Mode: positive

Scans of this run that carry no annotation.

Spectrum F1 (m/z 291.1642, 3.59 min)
• 291.1635 (10000)
• 274.1365 (194)
• 249.1070 (113)
• 248.1087 (1006)

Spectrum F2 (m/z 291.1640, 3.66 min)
• 291.1630 (10000)
• 289.1935 (3296)
• 274.1376 (237)
• 272.1866 (519)
• 271.1836 (2590)
• 249.1117 (323)
• 248.1071 (786)
• 243.1888 (345)

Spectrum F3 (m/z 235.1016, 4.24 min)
• 235.1015 (317)
• 233.1926 (10000)
• 218.1658 (765)
• 217.1617 (4241)
• 201.1282 (317)
• 161.0992 (337)
